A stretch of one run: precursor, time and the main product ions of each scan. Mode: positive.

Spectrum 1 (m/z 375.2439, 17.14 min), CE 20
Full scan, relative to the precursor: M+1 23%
375.244, 999; 306.275, 41; 304.082, 12; 296.118, 104; 249.113, 53; 209.906, 11; 196.120, 11; 190.901, 11; 158.957, 30; 136.061, 11; 122.051, 18; 103.023, 11; 102.997, 11; 43.054, 46

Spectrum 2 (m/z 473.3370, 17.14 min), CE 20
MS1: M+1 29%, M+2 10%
473.339, 999; 414.283, 14; 399.055, 60; 331.665, 49; 326.298, 50; 277.250, 11; 255.939, 11; 254.101, 11; 243.121, 44; 216.788, 11; 198.994, 11; 183.163, 11; 62.993, 11; 57.070, 57

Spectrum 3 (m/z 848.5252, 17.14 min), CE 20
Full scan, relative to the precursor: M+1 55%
848.532, 552; 846.624, 290; 782.559, 752; 781.538, 330; 780.540, 999; 723.481, 228; 722.469, 244; 721.463, 398; 599.500, 240; 597.477, 786; 577.507, 496; 575.497, 280; 184.070, 324; 146.979, 481

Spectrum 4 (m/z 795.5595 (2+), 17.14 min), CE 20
810.586, 180; 809.572, 120; 808.569, 334; 807.548, 131; 798.533, 175; 797.514, 263; 782.554, 466; 781.539, 249; 780.537, 286; 597.476, 158; 577.512, 112; 184.071, 999; 162.952, 101; 146.979, 496

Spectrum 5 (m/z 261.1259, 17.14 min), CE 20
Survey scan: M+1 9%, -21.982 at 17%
261.125, 999; 250.750, 102; 227.910, 102; 220.175, 102; 199.899, 102; 185.943, 102; 165.070, 488; 156.916, 114; 140.817, 102; 133.061, 295; 125.034, 102; 122.947, 102; 62.959, 102; 47.901, 114

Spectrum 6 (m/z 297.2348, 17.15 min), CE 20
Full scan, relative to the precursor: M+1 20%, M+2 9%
297.234, 999; 291.240, 225; 258.035, 225; 228.048, 225; 178.929, 225; 133.029, 624; 125.076, 225; 105.853, 225; 92.004, 225; 90.001, 225; 86.038, 225

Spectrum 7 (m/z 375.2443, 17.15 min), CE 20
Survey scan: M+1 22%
375.244, 999; 372.973, 14; 331.165, 37; 296.121, 73; 229.117, 29; 211.033, 56; 188.811, 7; 172.866, 7; 126.970, 42; 81.082, 7; 81.068, 52; 66.972, 7; 53.038, 43; 45.899, 7

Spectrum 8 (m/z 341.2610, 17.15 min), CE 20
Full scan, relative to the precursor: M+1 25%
341.261, 999; 337.952, 9; 305.877, 9; 253.976, 9; 183.097, 34; 138.052, 9; 137.128, 60; 135.001, 34; 130.152, 9; 128.060, 49; 79.052, 61; 44.052, 63; 41.038, 66

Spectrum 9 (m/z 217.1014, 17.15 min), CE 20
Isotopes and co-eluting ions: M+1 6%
217.099, 999; 180.822, 176; 156.008, 176; 148.928, 176; 104.994, 176; 68.961, 196

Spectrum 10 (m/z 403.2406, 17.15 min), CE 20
403.238, 999; 325.106, 131; 278.277, 111; 274.821, 29; 254.853, 29; 234.085, 79; 200.831, 29; 196.935, 43; 184.072, 111; 180.134, 29; 127.943, 29; 104.885, 29; 47.989, 29; 45.034, 118

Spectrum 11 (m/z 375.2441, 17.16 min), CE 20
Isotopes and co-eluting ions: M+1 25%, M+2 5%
375.244, 999; 296.121, 103; 276.050, 51; 258.957, 27; 250.109, 23; 249.105, 34; 211.032, 38; 201.824, 9; 201.181, 9; 159.042, 74; 107.023, 9; 99.089, 9; 82.047, 9; 80.992, 9

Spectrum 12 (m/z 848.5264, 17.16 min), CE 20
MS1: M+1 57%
848.522, 300; 846.624, 155; 783.555, 100; 782.551, 377; 781.546, 176; 780.540, 399; 723.470, 190; 722.466, 284; 721.467, 200; 599.497, 243; 597.480, 201; 577.504, 126; 184.070, 200; 146.980, 999

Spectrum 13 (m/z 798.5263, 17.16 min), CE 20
798.521, 78; 796.512, 147; 784.573, 41; 782.558, 85; 781.538, 48; 780.539, 41; 184.070, 999; 162.954, 57; 146.979, 156

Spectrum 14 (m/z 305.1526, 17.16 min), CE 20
305.152, 999; 190.095, 144; 121.330, 43; 91.051, 197; 83.709, 43; 77.759, 43; 60.928, 43; 59.429, 43; 58.075, 154; 58.064, 624; 57.703, 43; 50.121, 43; 45.801, 43; 45.033, 235

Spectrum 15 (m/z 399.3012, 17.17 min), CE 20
399.302, 337; 318.103, 116; 315.154, 116; 264.262, 288; 246.853, 149; 184.070, 999; 118.920, 139; 86.094, 142; 61.039, 155; 57.068, 311; 54.042, 126; 46.037, 205; 45.032, 232; 41.038, 162

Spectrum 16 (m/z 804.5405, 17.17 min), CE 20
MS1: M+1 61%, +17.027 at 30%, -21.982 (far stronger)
804.536, 522; 782.552, 134; 780.537, 427; 774.508, 99; 647.495, 99; 623.494, 165; 621.475, 156; 601.506, 175; 597.469, 102; 575.499, 123; 184.070, 584; 146.979, 999; 145.097, 140; 87.097, 116

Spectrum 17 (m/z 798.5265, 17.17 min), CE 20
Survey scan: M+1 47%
798.524, 173; 796.509, 279; 783.551, 113; 782.553, 196; 781.543, 81; 780.540, 102; 759.564, 73; 739.453, 84; 737.447, 69; 638.570, 65; 185.076, 69; 184.071, 999; 162.955, 119; 146.980, 162

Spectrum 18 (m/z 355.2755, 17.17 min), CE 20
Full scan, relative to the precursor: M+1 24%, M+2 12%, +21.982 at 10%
355.276, 999; 321.267, 205; 306.108, 38; 302.106, 38; 299.051, 38; 291.954, 38; 274.144, 146; 241.157, 38; 161.058, 63; 144.973, 38; 58.063, 54

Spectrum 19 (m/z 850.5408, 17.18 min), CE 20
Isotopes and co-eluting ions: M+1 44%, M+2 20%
850.549, 545; 848.524, 280; 783.556, 366; 782.554, 962; 781.543, 472; 780.541, 999; 723.474, 414; 600.490, 259; 599.494, 777; 598.481, 372; 597.471, 360; 575.493, 515; 184.071, 372; 146.979, 929

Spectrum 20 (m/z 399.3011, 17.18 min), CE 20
399.303, 999; 321.208, 70; 320.116, 78; 318.099, 153; 317.709, 109; 264.265, 267; 262.248, 83; 184.072, 476; 124.998, 128; 67.052, 131; 57.069, 100; 55.053, 181; 45.032, 312; 43.053, 209

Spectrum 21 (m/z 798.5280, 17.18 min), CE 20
798.529, 202; 796.607, 57; 796.513, 119; 784.571, 41; 783.560, 79; 782.554, 42; 781.542, 59; 780.536, 98; 760.572, 49; 185.072, 48; 184.070, 999; 162.954, 68; 146.980, 76; 45.040, 41

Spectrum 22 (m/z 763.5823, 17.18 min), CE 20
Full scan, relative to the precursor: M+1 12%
763.586, 44; 761.576, 419; 186.077, 47; 185.074, 170; 184.071, 999; 124.997, 68

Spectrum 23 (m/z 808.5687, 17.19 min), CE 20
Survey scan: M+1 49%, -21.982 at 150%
808.569, 431; 806.552, 154; 782.555, 55; 780.537, 111; 652.589, 71; 626.576, 57; 626.510, 71; 625.507, 78; 623.490, 62; 603.525, 52; 601.508, 47; 184.070, 999; 146.979, 283; 124.999, 56

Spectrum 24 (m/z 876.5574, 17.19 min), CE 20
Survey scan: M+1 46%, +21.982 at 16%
874.544, 643; 808.600, 574; 808.560, 930; 780.538, 666; 749.504, 884; 747.474, 586; 652.601, 597; 626.579, 551; 626.507, 976; 625.505, 999; 601.511, 758; 597.475, 562; 184.068, 896; 157.060, 746

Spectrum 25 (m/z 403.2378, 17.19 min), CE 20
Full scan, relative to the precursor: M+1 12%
403.239, 999; 387.810, 38; 375.683, 38; 322.135, 174; 314.279, 169; 283.249, 38; 267.988, 38; 237.046, 186; 234.790, 38; 215.005, 38; 177.201, 38; 161.093, 72; 127.918, 38; 124.999, 165

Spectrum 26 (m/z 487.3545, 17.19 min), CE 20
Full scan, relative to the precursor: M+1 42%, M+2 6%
487.354, 999; 424.389, 141; 405.292, 28; 401.787, 28; 398.298, 163; 375.245, 66; 350.132, 28; 343.237, 28; 301.265, 28; 268.054, 119; 226.958, 141; 201.784, 28; 177.110, 103; 148.932, 66

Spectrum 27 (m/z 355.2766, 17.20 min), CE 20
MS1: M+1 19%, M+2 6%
355.277, 999; 344.362, 28; 306.089, 145; 275.267, 85; 274.139, 185; 272.121, 62; 264.261, 43; 167.826, 26; 167.054, 91; 154.985, 28; 148.984, 26; 118.062, 116; 89.953, 26; 58.064, 292

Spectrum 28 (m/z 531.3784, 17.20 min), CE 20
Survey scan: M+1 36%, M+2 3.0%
531.380, 999; 418.263, 148; 406.241, 120; 331.780, 42; 314.357, 42; 297.127, 42; 257.038, 166; 256.845, 42; 248.875, 42; 246.971, 42; 198.214, 42; 194.203, 42; 179.883, 42; 129.990, 42

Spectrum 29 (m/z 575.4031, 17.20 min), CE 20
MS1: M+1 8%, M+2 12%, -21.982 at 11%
575.403, 999; 508.005, 85; 440.298, 83; 413.280, 50; 398.320, 25; 393.204, 73; 372.212, 60; 162.049, 203; 158.175, 23; 133.863, 23; 115.115, 23; 114.954, 23; 113.975, 23; 70.071, 23

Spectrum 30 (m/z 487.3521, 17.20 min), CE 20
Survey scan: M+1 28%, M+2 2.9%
487.352, 999; 441.321, 86; 433.117, 145; 375.242, 139; 341.112, 27; 308.041, 27; 230.244, 27; 222.950, 27; 209.114, 106; 175.919, 27; 171.888, 27; 120.063, 27; 46.064, 80; 42.964, 27

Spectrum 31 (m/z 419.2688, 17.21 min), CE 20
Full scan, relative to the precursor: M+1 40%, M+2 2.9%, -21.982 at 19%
419.270, 999; 408.326, 21; 295.209, 42; 215.065, 25; 204.807, 9; 193.218, 9; 184.071, 39; 170.900, 9; 169.993, 28; 136.105, 9; 127.961, 9; 124.988, 35; 63.039, 9; 45.033, 48

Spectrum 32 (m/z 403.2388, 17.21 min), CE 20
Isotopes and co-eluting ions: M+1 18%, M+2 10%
403.241, 999; 365.316, 63; 344.217, 116; 284.263, 204; 274.264, 32; 262.249, 162; 253.113, 32; 227.950, 148; 177.993, 32; 124.997, 144; 116.997, 32; 93.900, 32; 71.914, 32; 43.054, 127

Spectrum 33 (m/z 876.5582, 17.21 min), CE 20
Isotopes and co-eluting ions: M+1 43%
876.557, 999; 810.588, 684; 808.571, 934; 781.542, 546; 780.541, 527; 750.509, 657; 725.494, 481; 723.492, 527; 623.491, 851; 597.473, 509; 575.496, 703; 564.497, 490; 184.071, 805; 146.979, 583

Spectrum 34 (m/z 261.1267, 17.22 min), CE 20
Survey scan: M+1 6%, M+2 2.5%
261.125, 999; 250.277, 29; 224.205, 29; 222.894, 29; 196.078, 29; 129.053, 165; 120.023, 29; 74.882, 29; 54.985, 29

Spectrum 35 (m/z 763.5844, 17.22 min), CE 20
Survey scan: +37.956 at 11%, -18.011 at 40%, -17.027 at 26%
761.577, 357; 186.075, 41; 185.073, 148; 184.070, 999; 124.998, 42; 87.098, 45

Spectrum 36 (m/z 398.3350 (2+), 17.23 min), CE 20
400.312, 251; 271.149, 210; 262.251, 409; 184.070, 999; 165.090, 231; 124.999, 198; 95.083, 178; 83.048, 202; 71.085, 651; 60.080, 214; 57.069, 591; 55.054, 344; 46.065, 198; 45.034, 263

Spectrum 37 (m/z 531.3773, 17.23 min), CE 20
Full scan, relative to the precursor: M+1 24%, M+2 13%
531.381, 999; 461.921, 45; 408.005, 45; 404.855, 45; 377.241, 45; 368.374, 45; 348.780, 45; 348.745, 45; 319.809, 45; 301.211, 45; 240.101, 45; 168.135, 45; 161.118, 45; 49.068, 45

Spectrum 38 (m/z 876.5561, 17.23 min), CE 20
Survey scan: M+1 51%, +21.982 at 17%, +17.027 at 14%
876.559, 685; 874.765, 364; 833.628, 342; 810.587, 314; 808.567, 457; 761.576, 442; 750.567, 342; 627.516, 385; 625.562, 328; 625.502, 364; 624.557, 350; 623.489, 328; 490.266, 321; 184.071, 999

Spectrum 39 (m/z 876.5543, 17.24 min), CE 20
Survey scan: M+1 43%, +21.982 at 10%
876.557, 461; 874.545, 368; 850.535, 350; 810.639, 356; 808.575, 403; 807.556, 350; 807.525, 310; 806.547, 479; 750.499, 374; 623.495, 391; 603.529, 532; 600.493, 327; 198.971, 368; 146.979, 999

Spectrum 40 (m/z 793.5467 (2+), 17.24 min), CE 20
809.576, 164; 808.572, 341; 807.555, 139; 806.552, 187; 796.513, 298; 782.556, 554; 781.547, 208; 780.539, 621; 721.467, 187; 599.491, 190; 597.477, 207; 577.509, 132; 184.071, 733; 146.980, 999

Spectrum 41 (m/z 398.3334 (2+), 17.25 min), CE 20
400.415, 228; 400.304, 366; 318.101, 379; 271.158, 268; 267.273, 255; 265.267, 320; 264.267, 999; 210.119, 320; 184.070, 933; 133.078, 313; 121.066, 320; 73.027, 235; 61.039, 359; 43.054, 359

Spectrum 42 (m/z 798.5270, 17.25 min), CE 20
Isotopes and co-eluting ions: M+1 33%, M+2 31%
798.527, 132; 796.511, 151; 783.558, 67; 782.553, 69; 781.550, 54; 780.546, 73; 760.575, 51; 758.558, 59; 723.484, 50; 599.493, 66; 185.073, 51; 184.070, 999; 162.954, 100; 146.980, 196

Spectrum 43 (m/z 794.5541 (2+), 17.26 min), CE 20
810.584, 264; 809.574, 298; 808.570, 608; 806.560, 237; 796.514, 329; 792.576, 142; 783.554, 268; 782.553, 408; 781.544, 273; 780.537, 789; 597.478, 232; 575.492, 142; 184.071, 999; 146.979, 858

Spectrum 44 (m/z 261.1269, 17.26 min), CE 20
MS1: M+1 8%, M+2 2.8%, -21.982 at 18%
261.127, 999; 230.824, 27; 213.937, 27; 207.135, 71; 201.909, 27; 166.854, 27; 136.048, 128; 62.027, 27; 57.935, 128

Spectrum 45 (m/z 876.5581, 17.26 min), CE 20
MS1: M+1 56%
876.557, 999; 874.551, 669; 848.539, 626; 832.586, 432; 810.580, 576; 809.577, 804; 808.572, 626; 807.554, 762; 780.544, 618; 750.500, 474; 749.495, 898; 603.521, 449; 575.490, 457; 189.160, 457

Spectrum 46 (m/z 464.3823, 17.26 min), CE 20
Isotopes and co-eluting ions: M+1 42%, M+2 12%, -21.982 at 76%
464.384, 999; 420.042, 69; 387.073, 24; 377.186, 11; 285.284, 10; 256.059, 10; 252.056, 10; 243.172, 47; 238.931, 10; 219.239, 10; 214.098, 10; 212.893, 10; 141.082, 10; 133.062, 38

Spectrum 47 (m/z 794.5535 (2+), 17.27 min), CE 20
810.579, 138; 809.574, 150; 808.571, 356; 806.550, 136; 797.520, 216; 796.513, 187; 783.553, 134; 782.553, 355; 781.544, 251; 780.541, 604; 597.477, 229; 577.508, 159; 184.070, 999; 146.979, 680

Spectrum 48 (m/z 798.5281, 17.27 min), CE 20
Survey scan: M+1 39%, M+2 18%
798.527, 167; 796.517, 272; 786.591, 89; 784.568, 70; 782.559, 163; 781.541, 108; 761.577, 79; 650.572, 73; 185.074, 68; 184.071, 999; 162.955, 136; 146.980, 216; 124.998, 130; 57.069, 91

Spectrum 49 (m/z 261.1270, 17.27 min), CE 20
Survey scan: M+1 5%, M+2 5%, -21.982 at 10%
261.127, 999; 186.853, 68; 169.070, 68; 138.111, 68; 118.010, 68; 89.100, 68; 49.920, 68

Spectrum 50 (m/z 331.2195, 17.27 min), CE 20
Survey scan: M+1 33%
331.216, 979; 303.181, 699; 199.255, 180; 192.985, 180; 184.115, 180; 157.863, 180; 81.879, 180; 80.881, 180; 72.013, 180; 69.069, 879; 43.070, 999

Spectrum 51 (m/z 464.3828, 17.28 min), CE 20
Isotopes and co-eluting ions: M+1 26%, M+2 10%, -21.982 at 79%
464.383, 999; 462.469, 33; 405.093, 37; 391.765, 63; 391.201, 27; 387.073, 64; 377.189, 81; 337.165, 50; 303.213, 60; 270.976, 60; 176.983, 23; 135.007, 71; 85.006, 12; 60.079, 97

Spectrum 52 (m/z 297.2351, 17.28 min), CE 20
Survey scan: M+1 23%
297.237, 999; 284.180, 108; 279.229, 734; 243.879, 108; 212.996, 108; 189.985, 108; 158.854, 205; 45.032, 470

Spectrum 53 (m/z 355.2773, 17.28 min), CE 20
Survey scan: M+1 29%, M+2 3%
355.276, 999; 335.849, 50; 328.715, 50; 325.852, 50; 299.282, 50; 217.868, 50; 184.988, 50; 157.172, 50; 127.068, 243; 101.092, 50; 92.003, 50; 45.033, 304

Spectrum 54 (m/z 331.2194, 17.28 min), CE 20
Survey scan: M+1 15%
331.220, 999; 321.047, 92; 301.887, 92; 267.944, 92; 262.207, 398; 230.881, 92; 199.042, 92; 185.797, 92; 143.923, 92

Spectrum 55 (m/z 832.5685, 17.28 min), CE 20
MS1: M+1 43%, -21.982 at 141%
832.571, 999; 776.580, 149; 750.562, 90; 653.594, 188; 652.589, 246; 652.519, 98; 650.574, 182; 650.507, 281; 649.505, 461; 647.498, 160; 627.522, 252; 341.301, 112; 184.070, 139; 146.979, 890

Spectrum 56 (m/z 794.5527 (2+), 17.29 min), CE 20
809.578, 245; 808.570, 316; 806.556, 147; 796.614, 148; 796.515, 219; 782.548, 432; 781.536, 188; 780.540, 748; 625.502, 188; 597.479, 172; 577.511, 175; 575.492, 146; 184.071, 999; 146.979, 686

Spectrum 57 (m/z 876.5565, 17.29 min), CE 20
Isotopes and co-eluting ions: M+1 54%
876.558, 999; 810.642, 228; 809.584, 285; 808.570, 310; 807.622, 200; 807.552, 347; 782.561, 253; 761.575, 216; 749.496, 391; 625.505, 310; 624.497, 302; 623.495, 241; 146.980, 224; 113.129, 188

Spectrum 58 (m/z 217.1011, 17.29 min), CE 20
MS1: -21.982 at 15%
206.253, 281; 190.057, 999; 118.955, 281; 101.918, 281; 60.989, 281; 44.981, 281

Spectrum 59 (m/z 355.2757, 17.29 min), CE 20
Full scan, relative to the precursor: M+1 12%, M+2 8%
355.277, 999; 336.215, 254; 264.273, 230; 196.166, 323; 184.070, 469; 173.118, 69; 169.015, 69; 147.078, 69; 131.873, 69; 131.084, 277; 79.900, 69; 79.082, 69; 74.051, 69; 41.975, 69

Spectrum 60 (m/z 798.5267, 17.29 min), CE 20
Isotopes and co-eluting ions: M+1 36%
798.528, 216; 796.511, 266; 783.556, 168; 782.556, 291; 781.547, 83; 780.537, 108; 761.580, 54; 760.573, 53; 758.555, 73; 652.594, 57; 625.505, 96; 185.071, 58; 184.070, 999; 146.980, 121

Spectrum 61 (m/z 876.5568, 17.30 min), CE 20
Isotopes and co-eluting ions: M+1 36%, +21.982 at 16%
876.560, 408; 874.543, 252; 848.639, 258; 834.571, 279; 809.576, 317; 808.569, 542; 806.554, 354; 790.526, 360; 780.551, 328; 627.514, 263; 626.508, 328; 625.510, 435; 184.068, 483; 146.980, 999

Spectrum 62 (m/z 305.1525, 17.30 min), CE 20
305.152, 999; 169.094, 154; 108.359, 33; 97.453, 33; 82.241, 33; 79.979, 33; 74.387, 33; 73.669, 33; 65.039, 161; 64.172, 33; 60.320, 33; 59.031, 77; 55.202, 33; 44.452, 33

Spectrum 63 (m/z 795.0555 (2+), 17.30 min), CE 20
810.580, 281; 809.635, 184; 809.574, 298; 808.572, 487; 797.512, 221; 782.553, 601; 781.542, 451; 780.539, 651; 758.559, 239; 598.481, 193; 575.498, 201; 184.071, 999; 162.953, 177; 146.979, 885

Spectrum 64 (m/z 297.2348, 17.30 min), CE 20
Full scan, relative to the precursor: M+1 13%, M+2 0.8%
297.238, 999; 280.231, 363; 239.836, 102; 201.969, 102; 84.875, 102; 51.965, 102; 47.037, 102

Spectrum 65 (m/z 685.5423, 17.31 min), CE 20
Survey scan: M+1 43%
685.538, 999; 683.702, 143; 683.443, 64; 458.449, 93; 320.216, 143; 319.216, 212; 318.200, 157; 317.222, 103; 317.204, 615; 284.894, 44; 231.208, 66; 149.128, 89; 133.102, 93; 45.033, 128

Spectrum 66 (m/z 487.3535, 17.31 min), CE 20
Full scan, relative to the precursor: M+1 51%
487.353, 999; 443.413, 91; 425.406, 86; 424.366, 100; 340.349, 111; 202.112, 94; 188.200, 25; 180.083, 116; 153.131, 25; 133.844, 25; 125.086, 25; 61.038, 77; 56.027, 25; 43.053, 102

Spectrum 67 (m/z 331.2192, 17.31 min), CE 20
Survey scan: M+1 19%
331.217, 571; 188.093, 714; 185.948, 657; 175.217, 257; 154.985, 257; 149.139, 257; 140.029, 285; 137.182, 257; 132.047, 257; 108.888, 257; 95.053, 257; 79.886, 257; 79.098, 257; 57.069, 999

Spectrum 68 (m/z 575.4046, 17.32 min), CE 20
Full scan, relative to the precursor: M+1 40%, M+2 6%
575.405, 999; 500.438, 30; 487.347, 31; 465.349, 44; 454.285, 53; 331.127, 64; 205.100, 15; 193.931, 13; 175.007, 13; 143.900, 13; 136.043, 40; 104.011, 13; 74.007, 13; 69.985, 13

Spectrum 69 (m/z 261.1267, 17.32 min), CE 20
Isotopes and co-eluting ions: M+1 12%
261.128, 999; 250.720, 29; 233.199, 29; 211.969, 29; 172.153, 29; 148.057, 29; 135.102, 199; 130.883, 29; 121.098, 108; 101.057, 29

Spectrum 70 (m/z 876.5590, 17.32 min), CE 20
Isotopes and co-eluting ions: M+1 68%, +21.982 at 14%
835.660, 496; 832.563, 503; 811.589, 375; 810.579, 401; 809.579, 401; 809.557, 382; 808.570, 770; 782.570, 452; 780.542, 369; 626.580, 356; 600.507, 395; 544.495, 439; 184.069, 999; 146.978, 815

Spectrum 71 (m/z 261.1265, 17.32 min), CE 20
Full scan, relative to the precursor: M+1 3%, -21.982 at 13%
261.129, 999; 219.188, 47; 199.828, 47; 95.029, 47; 68.048, 268

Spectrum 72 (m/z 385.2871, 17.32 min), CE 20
385.285, 999; 369.389, 81; 265.270, 170; 264.268, 188; 262.253, 215; 236.232, 193; 185.072, 251; 184.079, 184; 184.066, 251; 167.067, 76; 123.024, 139; 108.078, 251; 98.982, 202; 57.070, 220

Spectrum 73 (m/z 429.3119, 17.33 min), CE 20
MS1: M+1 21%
429.313, 999; 339.216, 174; 300.196, 106; 291.154, 38; 226.952, 119; 197.990, 196; 185.070, 38; 171.890, 38; 158.960, 149; 121.984, 38; 110.973, 174; 92.903, 38; 89.906, 38; 45.031, 102

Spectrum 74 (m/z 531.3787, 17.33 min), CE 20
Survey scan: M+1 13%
531.377, 999; 349.188, 60; 293.094, 26; 291.224, 83; 271.341, 26; 265.956, 95; 244.916, 26; 224.784, 26; 218.983, 26; 189.100, 72; 166.180, 26; 150.124, 26; 91.102, 26; 85.098, 158

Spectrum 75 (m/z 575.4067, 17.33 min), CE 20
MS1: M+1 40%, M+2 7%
575.406, 999; 553.007, 19; 454.289, 137; 311.710, 17; 289.042, 89; 244.159, 17; 234.203, 17; 221.221, 17; 210.907, 17; 162.205, 17; 148.921, 69; 125.020, 17; 71.914, 17; 45.937, 17

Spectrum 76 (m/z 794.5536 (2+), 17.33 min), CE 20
810.581, 193; 809.574, 231; 808.572, 417; 806.554, 161; 797.516, 212; 796.514, 286; 782.555, 579; 781.543, 315; 780.539, 715; 625.506, 173; 575.496, 142; 239.235, 159; 184.072, 999; 146.980, 857

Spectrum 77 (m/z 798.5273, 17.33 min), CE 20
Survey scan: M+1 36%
798.529, 194; 796.612, 128; 796.514, 247; 783.557, 66; 782.557, 115; 781.546, 79; 780.538, 84; 758.558, 67; 184.071, 999; 162.951, 49; 146.980, 132; 71.085, 47; 60.079, 47; 55.054, 47

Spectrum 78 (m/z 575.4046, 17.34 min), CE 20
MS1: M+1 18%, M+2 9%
575.406, 999; 573.280, 91; 558.390, 108; 474.196, 22; 454.286, 41; 389.979, 24; 335.277, 80; 237.733, 19; 213.051, 19; 195.118, 158; 168.217, 19; 148.922, 67; 84.043, 19; 76.872, 19

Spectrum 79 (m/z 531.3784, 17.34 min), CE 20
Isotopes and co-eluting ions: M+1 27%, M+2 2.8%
531.377, 999; 486.774, 46; 437.693, 19; 330.710, 19; 326.335, 19; 287.214, 19; 271.196, 19; 230.179, 19; 228.285, 19; 219.802, 19; 203.071, 125; 152.062, 19; 140.109, 19; 116.874, 19

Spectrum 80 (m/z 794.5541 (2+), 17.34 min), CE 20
810.584, 126; 809.574, 208; 808.568, 492; 806.558, 263; 796.512, 219; 782.552, 374; 781.544, 269; 780.540, 566; 626.572, 146; 577.513, 133; 575.497, 134; 184.070, 999; 146.979, 795; 57.069, 135

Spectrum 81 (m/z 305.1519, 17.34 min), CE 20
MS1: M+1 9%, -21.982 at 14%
305.150, 999; 212.232, 528; 202.987, 51; 181.902, 51; 106.903, 51; 91.061, 415; 59.068, 286

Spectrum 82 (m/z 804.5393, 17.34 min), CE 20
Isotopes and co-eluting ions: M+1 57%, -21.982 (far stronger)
804.539, 508; 802.670, 226; 782.552, 272; 781.540, 250; 780.537, 801; 650.562, 158; 623.489, 288; 621.476, 324; 601.513, 218; 597.476, 238; 575.496, 130; 465.231, 166; 184.071, 504; 146.980, 999

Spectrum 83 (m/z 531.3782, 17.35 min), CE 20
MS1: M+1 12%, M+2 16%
531.380, 999; 485.409, 92; 464.379, 79; 414.293, 39; 370.428, 24; 339.735, 24; 335.115, 24; 324.951, 24; 307.016, 24; 268.052, 24; 246.201, 24; 136.902, 24; 93.084, 26; 58.065, 134

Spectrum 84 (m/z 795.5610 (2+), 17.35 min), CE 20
810.582, 254; 809.574, 249; 808.569, 715; 798.531, 350; 783.560, 195; 782.552, 560; 781.545, 460; 780.539, 852; 760.575, 248; 599.484, 188; 597.474, 212; 184.072, 999; 146.979, 923; 69.069, 200

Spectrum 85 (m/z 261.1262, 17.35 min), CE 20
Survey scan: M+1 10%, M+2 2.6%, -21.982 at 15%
261.126, 999; 243.290, 61; 189.838, 61; 114.994, 61; 80.892, 61; 57.087, 61; 48.062, 61

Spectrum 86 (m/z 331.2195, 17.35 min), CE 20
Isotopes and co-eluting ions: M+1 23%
331.219, 603; 247.824, 170; 242.218, 170; 238.223, 170; 219.188, 170; 216.830, 509; 177.989, 170; 163.167, 170; 129.985, 999; 60.913, 170; 57.069, 923

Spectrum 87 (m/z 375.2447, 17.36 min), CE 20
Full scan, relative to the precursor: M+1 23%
375.244, 999; 312.026, 7; 296.118, 52; 278.240, 7; 273.905, 7; 262.217, 8; 211.039, 34; 183.964, 7; 178.131, 7; 171.877, 7; 160.827, 7; 117.107, 7; 57.070, 45; 48.986, 7

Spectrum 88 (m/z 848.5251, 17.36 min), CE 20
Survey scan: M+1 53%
848.525, 999; 782.545, 312; 781.537, 261; 780.538, 877; 723.482, 219; 722.471, 285; 721.461, 495; 599.496, 356; 598.476, 344; 597.478, 619; 575.494, 272; 184.070, 339; 162.951, 209; 146.978, 485

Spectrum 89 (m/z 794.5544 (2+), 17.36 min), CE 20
810.589, 172; 809.570, 287; 808.569, 688; 806.553, 164; 796.512, 239; 783.559, 193; 782.554, 508; 781.542, 153; 780.538, 542; 598.477, 138; 597.473, 204; 184.071, 999; 146.978, 458; 57.068, 211

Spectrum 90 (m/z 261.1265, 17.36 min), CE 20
261.127, 999; 231.818, 54; 226.262, 54; 182.874, 54; 177.787, 54; 133.946, 54; 102.924, 54

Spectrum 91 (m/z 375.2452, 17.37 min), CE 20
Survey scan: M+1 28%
375.245, 999; 296.117, 29; 239.887, 19; 211.034, 25; 207.982, 33; 200.855, 9; 184.083, 7; 165.084, 33; 129.985, 34; 124.090, 7; 82.072, 7; 79.870, 7; 64.066, 35; 58.067, 7

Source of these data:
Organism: Homo sapiens
MS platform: Bruker TIMS tof MS
Preparation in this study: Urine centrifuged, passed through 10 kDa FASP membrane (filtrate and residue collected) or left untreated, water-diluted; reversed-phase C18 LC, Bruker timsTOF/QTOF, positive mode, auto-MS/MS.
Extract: untreated raw urine
Material: urine
Run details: factor: Metabolite peak Area; sample source: Urine; chromatography: Reversed phase; Bruker Intensity Solo 1.8 C18-2 (2.1 × 100 mm 1.8 μm 90 Å)
Project: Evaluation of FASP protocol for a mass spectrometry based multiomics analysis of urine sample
